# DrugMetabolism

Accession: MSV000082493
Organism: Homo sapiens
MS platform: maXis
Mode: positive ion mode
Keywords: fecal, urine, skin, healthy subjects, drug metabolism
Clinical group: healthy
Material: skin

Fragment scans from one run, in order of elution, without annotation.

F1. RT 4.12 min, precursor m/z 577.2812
311.1260 ... 999 / 337.1033 ... 545 / 575.3023 ... 289 / 312.1253 ... 207 / 261.1035 ... 140 / 311.1647 ... 140 / 365.1355 ... 134 / 329.1382 ... 127 / 193.1235 ... 122 / 338.1122 ... 116 / 559.3719 ... 107 / 336.1831 ... 100 / 312.1512 ... 91 / 419.2455 ... 91 / 311.2916 ... 87 / 371.2397 ... 82 / 556.3438 ... 82 / 363.2193 ... 80 / 305.2207 ... 78 / 476.2810 ... 73 / 289.1436 ... 71 / 359.2250 ... 71 / 557.2845 ... 71 / 193.1580 ... 69 / 247.1129 ... 69 / 189.1009 ... 67 / 275.2052 ... 67 / 401.7025 ... 67 / 470.6567 ... 67 / 575.3774 ... 67 / 157.0820 ... 65 / 287.0694 ... 65 / 379.2029 ... 65 / 446.2572 ... 65 / 572.3155 ... 65 / 147.1178 ... 62

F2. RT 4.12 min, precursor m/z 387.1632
341.1318 ... 999 / 359.1388 ... 470 / 323.1152 ... 164 / 201.1459 ... 138 / 172.9442 ... 122 / 136.9242 ... 105 / 329.1575 ... 105 / 377.1603 ... 101 / 372.2452 ... 89 / 190.9527 ... 84 / 243.1547 ... 82 / 318.2243 ... 75 / 361.1440 ... 75 / 369.2296 ... 75 / 193.0621 ... 72 / 208.9564 ... 72 / 364.1374 ... 72 / 154.9286 ... 68 / 235.1747 ... 65 / 342.1306 ... 65 / 157.0734 ... 63 / 139.0642 ... 61 / 251.1646 ... 61 / 342.2960 ... 61 / 147.0684 ... 59 / 227.1638 ... 59 / 272.1886 ... 59 / 307.2662 ... 59 / 322.3113 ... 59 / 352.2886 ... 59 / 85.0928 ... 56 / 219.1019 ... 56 / 362.8934 ... 56 / 283.0300 ... 54 / 291.1945 ... 54 / 136.0444 ... 51

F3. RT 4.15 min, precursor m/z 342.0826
149.0571 ... 999 / 283.0258 ... 978 / 105.0292 ... 936 / 265.0164 ... 154 / 238.9999 ... 152 / 342.0789 ... 119 / 284.0306 ... 95 / 150.0596 ... 93 / 212.9851 ... 92 / 285.0273 ... 89 / 106.0325 ... 85 / 281.0297 ... 77 / 340.1138 ... 76 / 163.0725 ... 71 / 267.0139 ... 49 / 230.9950 ... 37 / 240.0031 ... 36 / 287.0225 ... 36 / 182.9684 ... 34 / 266.0176 ... 28 / 107.0334 ... 27 / 237.0025 ... 22 / 196.9524 ... 22 / 257.0094 ... 21

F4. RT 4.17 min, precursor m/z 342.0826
149.0576 ... 999 / 105.0294 ... 836 / 283.0254 ... 766 / 238.9991 ... 147 / 342.0829 ... 141 / 284.0317 ... 140 / 163.0723 ... 127 / 265.0082 ... 125 / 340.1137 ... 106 / 285.0282 ... 81 / 150.0605 ... 76 / 106.0330 ... 62 / 200.9844 ... 62 / 281.0368 ... 50 / 182.9698 ... 41 / 212.9798 ... 40 / 267.0167 ... 35 / 257.0143 ... 31 / 287.0263 ... 26 / 237.0023 ... 26 / 263.0199 ... 24 / 151.0639 ... 22

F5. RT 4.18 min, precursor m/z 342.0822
149.0578 ... 999 / 283.0254 ... 800 / 105.0282 ... 728 / 163.0727 ... 319 / 238.9990 ... 224 / 342.0869 ... 143 / 284.0291 ... 101 / 285.0324 ... 98 / 340.1101 ... 89 / 267.0140 ... 87 / 265.0137 ... 79 / 150.0594 ... 70 / 164.0749 ... 57 / 281.0335 ... 55 / 287.0182 ... 49 / 150.9821 ... 40 / 182.9666 ... 38 / 106.0319 ... 34 / 212.9907 ... 33 / 200.9873 ... 32 / 239.0323 ... 30 / 324.2721 ... 29 / 195.0912 ... 28 / 234.9807 ... 26 / 111.1125 ... 23 / 173.1328 ... 22 / 339.1069 ... 22 / 269.1405 ... 21 / 340.2309 ... 20

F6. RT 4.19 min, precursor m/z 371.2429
371.2441 ... 999 / 149.0600 ... 292 / 189.1124 ... 190 / 263.0822 ... 148 / 268.2670 ... 139 / 171.0988 ... 124 / 369.3156 ... 107 / 369.2738 ... 102 / 282.2857 ... 97 / 179.0385 ... 90 / 125.0850 ... 85 / 227.1263 ... 85 / 97.0914 ... 80 / 127.1073 ... 80 / 225.9967 ... 80 / 286.7489 ... 80 / 319.1566 ... 75 / 289.0619 ... 68 / 189.0553 ... 66 / 245.0664 ... 66 / 277.2105 ... 63 / 99.0761 ... 61 / 107.0807 ... 61 / 135.0763 ... 61 / 139.1106 ... 61 / 193.1726 ... 61 / 288.1503 ... 61 / 346.1900 ... 61 / 362.1601 ... 61 / 189.1608 ... 58 / 215.1358 ... 58 / 351.1628 ... 58 / 142.8549 ... 56 / 349.0917 ... 56 / 369.1919 ... 53 / 301.2176 ... 51

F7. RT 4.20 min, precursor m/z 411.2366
411.2369 ... 999 / 283.0262 ... 116 / 149.0573 ... 88 / 395.2788 ... 71 / 263.0771 ... 69 / 372.6717 ... 69 / 331.7205 ... 68 / 337.1848 ... 68 / 189.1096 ... 62 / 302.1668 ... 56 / 165.0914 ... 54 / 243.1522 ... 53 / 352.9743 ... 53 / 349.1796 ... 51 / 402.1867 ... 51 / 409.0924 ... 49 / 217.0803 ... 47 / 327.9942 ... 47 / 133.0986 ... 45 / 175.1400 ... 45 / 213.1242 ... 45 / 325.6702 ... 45 / 387.1835 ... 45 / 391.2405 ... 45 / 400.1920 ... 45 / 94.0588 ... 43 / 211.0792 ... 43 / 375.1500 ... 41 / 377.2119 ... 41 / 394.2891 ... 41 / 167.0987 ... 39 / 245.2270 ... 39 / 259.1756 ... 39 / 261.2252 ... 39 / 279.0497 ... 39 / 295.1900 ... 39

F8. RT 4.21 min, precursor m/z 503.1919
149.0567 ... 999 / 193.0826 ... 120 / 337.1287 ... 115 / 150.0627 ... 89 / 501.3138 ... 82 / 293.1015 ... 71 / 194.0825 ... 31 / 105.0294 ... 31 / 294.1041 ... 27 / 305.2170 ... 24 / 423.3446 ... 24 / 500.3362 ... 22 / 399.0946 ... 21 / 293.1359 ... 20

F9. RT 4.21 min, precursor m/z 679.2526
365.1384 ... 999 / 337.1052 ... 750 / 366.1368 ... 339 / 677.4443 ... 251 / 338.1061 ... 209 / 677.4032 ... 91 / 365.2233 ... 56 / 339.1096 ... 53 / 263.2353 ... 47 / 383.1723 ... 46 / 363.1201 ... 38 / 676.4258 ... 37 / 245.2240 ... 36 / 336.9392 ... 35 / 555.2903 ... 34 / 415.2393 ... 33 / 180.0416 ... 32 / 435.2853 ... 32 / 677.2678 ... 31 / 677.3428 ... 31 / 363.2054 ... 30 / 528.1976 ... 30 / 475.3169 ... 29 / 503.1541 ... 28 / 324.1281 ... 27 / 341.6535 ... 27 / 296.2591 ... 27 / 423.2047 ... 27 / 490.2759 ... 27 / 505.7445 ... 27 / 561.2858 ... 27 / 367.2008 ... 26 / 372.0869 ... 26 / 443.2433 ... 26 / 503.2920 ... 26 / 95.0792 ... 25

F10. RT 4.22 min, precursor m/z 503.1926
149.0573 ... 999 / 193.0835 ... 219 / 337.1249 ... 198 / 150.0633 ... 159 / 293.0983 ... 83 / 105.0296 ... 62 / 501.3414 ... 62 / 501.2846 ... 57 / 371.1889 ... 40 / 279.1937 ... 31 / 389.1996 ... 30 / 485.2788 ... 30 / 219.1002 ... 29 / 350.2012 ... 28 / 407.1939 ... 27 / 463.0402 ... 26 / 265.1705 ... 25 / 335.1732 ... 25 / 338.1440 ... 24 / 487.2798 ... 24 / 295.1883 ... 23 / 403.0413 ... 23 / 500.2408 ... 23 / 234.0833 ... 22 / 375.2827 ... 22 / 396.2292 ... 22 / 126.0896 ... 21 / 179.1470 ... 21 / 183.1042 ... 21 / 362.2330 ... 21 / 405.2870 ... 21 / 95.0470 ... 21 / 334.1701 ... 21 / 344.2727 ... 21 / 346.1806 ... 21

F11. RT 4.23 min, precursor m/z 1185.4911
1185.4894 ... 999 / 1125.4767 ... 47 / 1065.4604 ... 30 / 1066.4563 ... 22 / 1126.4629 ... 21 / 389.2094 ... 19 / 1005.4216 ... 17 / 711.3641 ... 16 / 471.0235 ... 15 / 869.3370 ... 15 / 340.2612 ... 14 / 705.3386 ... 14 / 235.1530 ... 14 / 307.1827 ... 14 / 537.3354 ... 14 / 246.1159 ... 14 / 563.3051 ... 14 / 871.5308 ... 14 / 1182.4613 ... 13 / 766.3531 ... 13 / 899.3998 ... 13 / 1021.5494 ... 13 / 1181.5466 ... 13 / 425.1513 ... 12 / 155.1025 ... 12 / 288.1565 ... 12 / 577.3530 ... 12 / 1127.4852 ... 12 / 555.6567 ... 11 / 729.4615 ... 11 / 1183.4926 ... 11 / 433.2979 ... 11 / 598.2209 ... 11 / 617.2773 ... 11 / 833.4578 ... 11 / 503.2722 ... 11

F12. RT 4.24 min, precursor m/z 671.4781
671.4771 ... 999 / 338.1071 ... 983 / 337.1054 ... 952 / 339.2530 ... 751 / 373.2259 ... 739 / 669.3292 ... 686 / 353.1024 ... 503 / 391.2368 ... 264 / 355.2159 ... 248 / 340.2564 ... 205 / 339.1135 ... 179 / 374.2274 ... 171 / 354.0992 ... 168 / 233.0754 ... 160 / 669.4525 ... 143 / 338.2360 ... 119 / 133.0791 ... 102 / 511.2648 ... 89 / 143.1039 ... 73 / 177.1111 ... 70 / 354.1362 ... 67 / 366.1385 ... 66 / 389.1955 ... 60 / 541.3277 ... 59 / 355.1588 ... 57 / 375.1458 ... 57 / 350.1852 ... 56 / 654.6169 ... 56 / 353.1989 ... 54 / 415.3120 ... 54 / 356.1942 ... 53 / 124.0778 ... 50 / 208.0985 ... 50 / 512.2604 ... 50 / 221.1132 ... 49 / 651.3680 ... 49

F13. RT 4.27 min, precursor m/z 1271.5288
1271.5280 ... 999 / 1211.5240 ... 48 / 1151.4971 ... 40 / 1212.5071 ... 29 / 1091.4666 ... 21 / 1152.5435 ... 21 / 137.0944 ... 18 / 1217.3698 ... 17 / 205.1342 ... 14 / 1126.5830 ... 12 / 1266.5842 ... 12 / 531.3189 ... 12 / 837.5751 ... 12 / 1152.4919 ... 12 / 1155.0664 ... 12 / 895.5077 ... 11 / 1031.4553 ... 11 / 1213.0065 ... 11 / 1215.7863 ... 11 / 593.3077 ... 11 / 664.1801 ... 11 / 1038.1740 ... 11 / 1267.5260 ... 11 / 274.1613 ... 11 / 1268.5989 ... 11 / 1269.5054 ... 11 / 303.0806 ... 10 / 598.2937 ... 10 / 791.3812 ... 10 / 1167.5078 ... 10 / 293.2068 ... 10 / 331.1905 ... 10 / 563.2938 ... 10 / 1053.3489 ... 10 / 1155.7003 ... 10 / 1213.5135 ... 10

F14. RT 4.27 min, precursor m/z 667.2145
337.1048 ... 999 / 338.1098 ... 229 / 665.4405 ... 155 / 337.2330 ... 148 / 665.3587 ... 97 / 353.1008 ... 89 / 664.3857 ... 73 / 351.2175 ... 70 / 665.2878 ... 70 / 523.3124 ... 66 / 351.1884 ... 62 / 354.1064 ... 58 / 356.2396 ... 55 / 233.0668 ... 54 / 665.3154 ... 51 / 371.2110 ... 50 / 407.2170 ... 50 / 210.1094 ... 48 / 230.0701 ... 48 / 287.1731 ... 47 / 648.3483 ... 47 / 365.2331 ... 46 / 507.3723 ... 46 / 357.1528 ... 43 / 647.3582 ... 43 / 144.0763 ... 42 / 179.1454 ... 42 / 337.0098 ... 42 / 195.0990 ... 40 / 389.0459 ... 40 / 471.1531 ... 40 / 133.0826 ... 39 / 254.1424 ... 39 / 272.0817 ... 39 / 359.2119 ... 39 / 183.1362 ... 36

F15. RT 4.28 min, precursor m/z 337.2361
337.2333 ... 999 / 335.2195 ... 132

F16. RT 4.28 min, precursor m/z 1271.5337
1271.5264 ... 999 / 1071.1735 ... 29 / 1212.5142 ... 21 / 1211.4978 ... 20 / 838.7843 ... 18 / 861.9920 ... 16 / 1253.6738 ... 15 / 593.5852 ... 14 / 801.4379 ... 14 / 950.4958 ... 14 / 1116.1189 ... 14 / 795.1880 ... 13 / 1091.4666 ... 13 / 927.5969 ... 13 / 536.7854 ... 12 / 909.8322 ... 12 / 1059.3645 ... 12 / 547.2012 ... 12 / 792.1547 ... 12 / 443.1053 ... 11 / 605.0098 ... 11 / 627.3575 ... 11 / 902.2328 ... 11 / 804.0093 ... 11 / 852.3383 ... 11 / 873.7120 ... 11 / 1268.5719 ... 11 / 169.0980 ... 10 / 386.1793 ... 10 / 549.2975 ... 10 / 607.3931 ... 10 / 622.0535 ... 10 / 818.7406 ... 10 / 776.2015 ... 10 / 915.4352 ... 10 / 956.9389 ... 10

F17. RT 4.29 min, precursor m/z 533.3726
533.3743 ... 999 / 531.3666 ... 255 / 531.3036 ... 109 / 396.2411 ... 43 / 530.3261 ... 43 / 181.1195 ... 35 / 245.1413 ... 35 / 275.1492 ... 34 / 370.2351 ... 33 / 514.2686 ... 33 / 478.2712 ... 32 / 217.1385 ... 31 / 337.0962 ... 31 / 181.0619 ... 27 / 377.2022 ... 26 / 191.1033 ... 25 / 371.2806 ... 25 / 257.1568 ... 24 / 335.1562 ... 24 / 459.3128 ... 24 / 249.1301 ... 23 / 313.0213 ... 23 / 345.2012 ... 23 / 493.6704 ... 23 / 137.0557 ... 22 / 184.1324 ... 22 / 249.9674 ... 22 / 375.1208 ... 22 / 129.0876 ... 22 / 153.0979 ... 22 / 174.1383 ... 22 / 472.3107 ... 22 / 281.1307 ... 21 / 281.1661 ... 21 / 373.2799 ... 21 / 441.1357 ... 21

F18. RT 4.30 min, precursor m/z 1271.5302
1271.5300 ... 999 / 1211.4985 ... 61 / 1151.4883 ... 58 / 1092.4706 ... 26 / 1131.4910 ... 25 / 1091.4824 ... 25 / 1212.5219 ... 24 / 1267.9496 ... 22 / 1152.4783 ... 21 / 1267.4949 ... 21 / 1267.7303 ... 20 / 876.6263 ... 20 / 758.1615 ... 19 / 221.1508 ... 19 / 934.2803 ... 18 / 1153.5168 ... 17 / 210.1523 ... 17 / 251.1583 ... 17 / 491.3553 ... 16 / 795.3787 ... 16 / 874.1657 ... 16 / 534.1751 ... 16 / 653.8397 ... 15 / 1215.5333 ... 15 / 662.3275 ... 15 / 835.4648 ... 15 / 881.8726 ... 15 / 1168.5054 ... 15 / 314.1383 ... 14 / 550.7639 ... 14 / 625.3893 ... 14 / 906.3498 ... 14 / 810.2981 ... 13 / 920.5590 ... 13 / 217.0912 ... 13 / 281.1325 ... 13

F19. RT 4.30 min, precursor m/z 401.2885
401.2884 ... 999 / 399.3081 ... 49 / 345.1501 ... 25 / 399.1986 ... 24 / 119.0764 ... 22 / 245.1431 ... 19 / 211.0531 ... 19 / 177.0938 ... 16 / 81.0673 ... 16 / 216.0150 ... 16 / 350.2024 ... 16 / 124.1120 ... 15 / 169.1205 ... 15 / 95.0817 ... 15 / 358.1216 ... 15 / 284.0612 ... 14 / 296.1248 ... 14 / 338.9796 ... 14 / 129.0489 ... 14 / 311.1868 ... 14 / 367.0026 ... 14 / 162.1391 ... 13 / 273.1359 ... 13 / 289.1465 ... 13 / 356.9976 ... 13 / 170.0459 ... 13 / 178.1653 ... 13 / 379.1188 ... 13 / 227.1283 ... 12 / 243.1368 ... 12 / 376.9913 ... 12 / 155.1066 ... 12 / 183.1063 ... 12 / 329.1282 ... 12 / 381.2431 ... 12

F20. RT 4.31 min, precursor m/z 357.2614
357.2604 ... 999 / 355.2805 ... 100 / 255.2284 ... 34 / 257.0670 ... 28 / 303.0959 ... 28 / 163.0750 ... 27 / 132.1080 ... 22 / 243.1318 ... 20 / 281.1652 ... 20 / 313.2659 ... 20 / 275.1684 ... 19 / 181.0788 ... 18 / 268.2596 ... 18 / 337.0357 ... 18 / 163.1114 ... 17 / 81.0266 ... 16 / 297.2070 ... 16 / 355.1318 ... 16 / 203.1296 ... 15 / 342.7625 ... 15 / 149.0160 ... 14 / 339.2511 ... 14 / 171.0948 ... 13 / 329.2090 ... 13 / 309.1963 ... 13 / 335.2108 ... 13 / 125.0653 ... 12 / 204.9812 ... 12 / 347.2086 ... 12

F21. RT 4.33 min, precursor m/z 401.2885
401.2883 ... 999 / 345.1387 ... 30 / 399.3070 ... 22 / 347.2025 ... 14 / 153.0914 ... 11 / 241.2049 ... 11 / 175.1008 ... 10 / 266.1154 ... 10 / 245.1579 ... 9 / 366.9949 ... 9 / 227.1263 ... 8 / 249.1551 ... 8 / 263.0392 ... 8 / 313.1536 ... 8 / 328.9941 ... 8 / 355.2285 ... 8 / 225.0727 ... 8 / 285.1922 ... 8 / 346.1456 ... 8 / 377.9957 ... 8 / 89.0571 ... 8 / 229.0696 ... 7 / 296.0979 ... 7 / 120.0683 ... 7 / 235.1396 ... 7 / 281.2274 ... 7 / 188.0576 ... 7 / 189.1546 ... 7 / 316.3018 ... 7 / 163.0712 ... 7 / 259.1509 ... 7 / 353.3009 ... 7 / 255.2119 ... 6 / 373.1244 ... 6 / 99.0787 ... 6 / 115.9607 ... 6

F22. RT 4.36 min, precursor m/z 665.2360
351.1214 ... 999 / 337.1049 ... 681 / 663.4271 ... 290 / 338.1112 ... 251 / 352.1281 ... 136 / 661.4028 ... 110 / 663.3410 ... 83 / 662.3844 ... 75 / 312.1496 ... 50 / 351.2209 ... 49 / 83.0846 ... 47 / 333.2002 ... 47 / 594.3248 ... 47 / 307.1699 ... 43 / 351.1785 ... 42 / 335.2138 ... 41 / 339.2898 ... 40 / 278.0815 ... 38 / 625.3548 ... 37 / 367.2589 ... 35 / 467.3993 ... 35 / 616.2992 ... 35 / 662.2780 ... 34 / 309.9356 ... 33 / 334.2075 ... 33 / 351.0348 ... 33 / 421.1599 ... 33 / 192.1178 ... 32 / 277.2263 ... 32 / 443.3705 ... 32 / 135.1161 ... 31 / 163.1088 ... 31 / 337.6776 ... 31 / 548.2447 ... 31 / 613.3137 ... 31 / 623.3371 ... 31

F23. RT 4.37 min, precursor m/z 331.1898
149.0582 ... 999 / 150.0609 ... 150 / 320.8514 ... 114 / 165.1221 ... 107 / 119.0555 ... 97 / 129.0632 ... 97 / 159.1142 ... 90 / 163.0758 ... 90 / 218.1462 ... 90 / 329.1784 ... 90 / 275.0500 ... 84 / 123.1102 ... 80 / 191.0741 ... 80 / 233.1591 ... 80 / 89.0536 ... 77 / 289.1646 ... 74 / 121.0075 ... 70 / 219.2102 ... 70 / 329.3029 ... 70 / 189.0510 ... 67 / 312.0607 ... 67 / 133.0233 ... 57 / 149.0198 ... 57 / 253.2078 ... 57 / 272.2409 ... 57 / 276.2394 ... 57 / 301.1063 ... 57

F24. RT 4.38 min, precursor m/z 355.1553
355.1552 ... 999 / 353.2303 ... 112 / 85.1057 ... 99 / 339.2689 ... 97 / 279.2310 ... 89 / 292.2429 ... 89 / 93.0316 ... 86 / 127.1067 ... 81 / 78.9958 ... 78 / 180.1429 ... 73 / 326.6834 ... 63 / 331.2993 ... 63 / 165.0905 ... 58 / 211.0532 ... 58 / 226.9328 ... 58 / 318.2523 ... 55 / 340.2652 ... 52 / 353.3129 ... 52 / 234.2315 ... 50 / 299.1999 ... 50 / 142.9364 ... 47 / 251.0595 ... 47 / 335.2447 ... 47 / 337.2368 ... 47 / 250.2262 ... 44 / 331.3317 ... 44 / 297.2453 ... 42 / 313.2908 ... 42

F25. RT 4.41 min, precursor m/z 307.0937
307.0966 ... 999 / 305.1578 ... 352 / 163.0734 ... 224 / 185.0927 ... 95 / 229.1634 ... 95 / 121.0658 ... 92 / 155.0292 ... 89 / 291.1875 ... 89 / 121.1060 ... 83 / 249.1451 ... 78 / 291.2432 ... 78 / 261.1059 ... 75 / 284.1645 ... 75 / 138.0868 ... 72 / 149.0582 ... 72 / 210.1127 ... 72 / 225.1090 ... 72 / 305.2404 ... 69 / 156.1127 ... 66 / 168.9923 ... 66 / 185.0391 ... 66 / 182.9854 ... 63 / 85.0969 ... 60 / 105.0300 ... 57 / 179.1118 ... 57 / 223.1200 ... 57 / 288.2020 ... 57 / 250.2035 ... 54 / 293.2050 ... 54 / 114.9607 ... 51 / 290.0940 ... 51 / 181.0848 ... 48 / 279.1733 ... 48

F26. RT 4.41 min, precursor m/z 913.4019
913.4088 ... 999 / 911.5439 ... 215 / 910.5777 ... 205 / 909.5425 ... 202 / 909.5049 ... 192 / 909.6034 ... 160 / 909.4420 ... 153 / 683.2744 ... 124 / 209.1194 ... 117 / 373.1986 ... 114 / 749.4417 ... 114 / 910.5297 ... 104 / 223.1685 ... 101 / 470.2059 ... 101 / 503.3504 ... 101 / 540.6199 ... 101 / 427.2218 ... 98 / 487.2999 ... 98 / 793.8350 ... 98 / 143.0694 ... 94 / 337.2356 ... 94 / 511.3085 ... 94 / 739.9217 ... 94 / 852.2824 ... 94 / 193.1093 ... 91 / 251.1247 ... 91 / 359.2580 ... 91 / 264.2249 ... 88 / 556.3221 ... 88 / 601.2794 ... 88 / 734.4228 ... 88 / 890.0375 ... 88 / 323.2488 ... 85 / 484.1384 ... 85 / 535.3467 ... 85 / 578.3375 ... 85

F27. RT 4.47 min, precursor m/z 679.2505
337.1045 ... 999 / 365.1372 ... 533 / 338.1086 ... 258 / 366.1384 ... 164 / 676.4059 ... 29 / 676.8967 ... 25 / 367.1430 ... 20

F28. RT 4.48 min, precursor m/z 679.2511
337.1041 ... 999 / 365.1358 ... 589 / 338.1083 ... 238 / 366.1396 ... 128 / 676.3994 ... 28 / 367.1382 ... 24 / 339.1096 ... 22

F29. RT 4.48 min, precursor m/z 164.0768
105.0294 ... 999 / 164.0776 ... 314 / 106.0311 ... 111 / 93.0628 ... 31

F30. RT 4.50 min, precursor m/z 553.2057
553.2046 ... 999 / 149.0569 ... 205 / 551.3195 ... 114 / 193.0859 ... 74 / 550.6406 ... 49 / 551.6386 ... 46 / 166.0910 ... 35 / 551.5514 ... 32 / 133.0812 ... 27 / 550.2861 ... 27 / 105.0304 ... 23 / 551.3879 ... 23 / 333.0951 ... 23 / 550.9844 ... 22 / 549.8116 ... 20 / 493.2261 ... 19 / 537.3377 ... 19 / 151.0647 ... 19 / 381.2063 ... 18 / 496.4454 ... 18 / 95.0428 ... 16 / 250.8001 ... 15 / 517.3136 ... 15 / 125.0955 ... 14 / 150.0595 ... 14 / 262.1391 ... 14 / 199.0943 ... 14 / 219.1365 ... 14 / 550.0535 ... 14 / 550.3434 ... 14 / 294.2165 ... 13 / 539.2872 ... 13 / 141.0910 ... 13 / 245.2340 ... 12 / 334.0956 ... 12 / 403.2699 ... 12

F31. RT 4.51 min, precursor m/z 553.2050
553.2062 ... 999 / 551.3200 ... 127 / 333.0948 ... 75 / 551.6511 ... 34 / 551.5664 ... 30 / 550.3186 ... 25 / 431.1665 ... 20 / 261.1135 ... 20 / 149.0589 ... 14 / 550.3905 ... 13 / 551.4432 ... 11 / 361.1257 ... 11 / 89.0542 ... 10 / 550.3647 ... 10 / 392.2166 ... 10 / 389.3109 ... 10 / 550.6323 ... 9 / 87.0377 ... 8 / 233.0773 ... 8 / 551.0915 ... 8 / 121.0710 ... 8 / 451.2212 ... 8 / 177.1167 ... 7 / 221.1192 ... 7 / 249.1237 ... 7 / 186.1072 ... 7 / 317.2057 ... 7 / 446.3427 ... 7 / 199.1485 ... 7 / 334.1036 ... 7 / 411.1645 ... 7 / 495.2708 ... 7 / 508.2653 ... 7

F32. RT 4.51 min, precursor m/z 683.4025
683.4007 ... 999 / 365.1361 ... 336 / 337.1064 ... 254 / 338.1072 ... 234 / 366.1383 ... 220 / 680.4633 ... 157 / 681.3972 ... 126 / 681.7419 ... 90 / 133.0825 ... 73 / 177.1114 ... 68 / 679.4523 ... 61 / 254.1403 ... 54 / 339.1098 ... 51 / 495.2553 ... 49 / 121.0601 ... 46 / 89.0548 ... 46 / 311.2068 ... 46 / 676.7479 ... 46 / 210.1161 ... 45 / 221.1382 ... 41 / 680.0878 ... 38 / 367.1339 ... 37 / 232.1279 ... 34 / 681.3517 ... 32 / 87.0394 ... 31 / 407.1921 ... 30 / 166.0871 ... 29 / 607.4023 ... 27 / 333.2182 ... 26 / 269.1651 ... 25 / 452.2319 ... 25 / 595.3197 ... 25 / 601.4397 ... 25 / 639.4083 ... 25

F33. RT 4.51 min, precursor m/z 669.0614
669.0597 ... 999 / 667.4020 ... 141 / 133.0814 ... 122 / 667.0692 ... 122 / 666.7258 ... 85 / 221.1355 ... 72 / 89.0556 ... 65 / 232.1334 ... 55 / 177.1065 ... 54 / 399.1799 ... 52 / 124.0757 ... 44 / 667.3207 ... 43 / 254.1387 ... 40 / 661.3929 ... 39 / 292.1559 ... 37 / 175.0952 ... 33 / 662.0705 ... 32 / 127.1456 ... 30 / 166.0840 ... 29 / 297.2382 ... 29 / 666.8682 ... 28 / 87.0392 ... 27 / 188.1024 ... 27 / 210.1157 ... 26 / 387.1696 ... 26 / 451.2473 ... 25 / 333.2201 ... 24 / 376.8963 ... 24 / 331.1838 ... 22 / 111.0795 ... 22 / 665.3911 ... 21

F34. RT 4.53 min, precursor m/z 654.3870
654.3844 ... 999 / 652.3864 ... 160 / 652.7198 ... 137 / 652.0483 ... 99 / 365.1341 ... 98 / 133.0835 ... 63 / 232.1311 ... 53 / 353.1804 ... 42 / 89.0542 ... 34 / 144.0741 ... 32 / 335.1653 ... 32 / 291.2261 ... 29 / 337.0992 ... 29 / 177.1081 ... 29 / 166.0880 ... 24 / 199.1236 ... 24 / 651.3810 ... 22 / 124.0764 ... 20 / 254.1417 ... 19 / 210.1075 ... 19 / 651.3248 ... 19 / 247.2012 ... 18 / 155.0955 ... 17 / 451.2292 ... 17 / 354.1852 ... 16 / 311.2077 ... 16 / 212.1351 ... 15 / 102.0626 ... 15 / 221.1314 ... 15 / 165.0895 ... 14 / 363.1786 ... 14 / 131.0689 ... 14 / 644.6931 ... 14

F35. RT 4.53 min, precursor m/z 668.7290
668.7239 ... 999 / 667.0718 ... 193 / 666.7209 ... 108 / 89.0545 ... 89 / 365.1370 ... 60 / 177.1085 ... 57 / 362.1270 ... 55 / 232.1299 ... 38 / 167.1085 ... 36 / 366.1317 ... 36 / 407.2049 ... 33 / 661.7304 ... 30 / 87.0414 ... 30 / 291.2350 ... 30 / 133.0839 ... 28 / 166.0862 ... 27 / 85.0960 ... 26 / 121.0617 ... 25 / 311.2060 ... 25 / 254.1389 ... 23 / 665.4124 ... 23 / 102.0643 ... 23 / 204.0690 ... 23 / 665.3759 ... 23 / 125.0928 ... 22 / 367.1389 ... 21 / 292.2407 ... 21 / 666.3822 ... 21 / 199.1255 ... 20 / 551.6530 ... 20 / 619.3487 ... 20 / 377.2392 ... 19 / 187.0965 ... 18 / 666.4301 ... 18 / 277.0947 ... 18 / 666.9290 ... 18

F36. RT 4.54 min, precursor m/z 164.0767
105.0292 ... 999 / 164.0770 ... 311 / 106.0324 ... 105

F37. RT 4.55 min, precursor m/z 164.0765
105.0292 ... 999 / 164.0764 ... 396 / 106.0327 ... 91

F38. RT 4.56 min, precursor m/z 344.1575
163.0731 ... 999 / 105.0292 ... 141 / 164.0764 ... 100

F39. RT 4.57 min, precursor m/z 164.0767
105.0296 ... 999 / 164.0764 ... 400 / 106.0323 ... 99

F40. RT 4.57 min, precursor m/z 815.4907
815.4863 ... 999 / 813.5069 ... 107 / 813.0049 ... 104 / 133.0826 ... 46 / 177.1098 ... 43 / 812.4744 ... 32 / 89.0549 ... 30 / 291.2330 ... 26 / 247.2070 ... 23 / 243.1534 ... 16 / 265.1655 ... 15 / 221.1347 ... 14 / 155.0971 ... 13 / 199.1245 ... 11 / 309.1901 ... 11 / 188.1004 ... 11 / 87.0393 ... 10 / 782.9828 ... 9 / 805.0011 ... 9 / 772.4304 ... 9 / 146.0894 ... 8 / 166.0883 ... 8 / 273.2217 ... 8 / 804.4937 ... 8 / 121.0626 ... 8 / 131.0683 ... 8 / 209.1197 ... 8 / 772.9260 ... 7 / 813.9398 ... 7 / 335.2626 ... 7 / 451.2259 ... 7 / 127.1452 ... 7 / 407.2001 ... 6 / 210.1186 ... 6 / 355.2299 ... 6 / 353.2157 ... 6
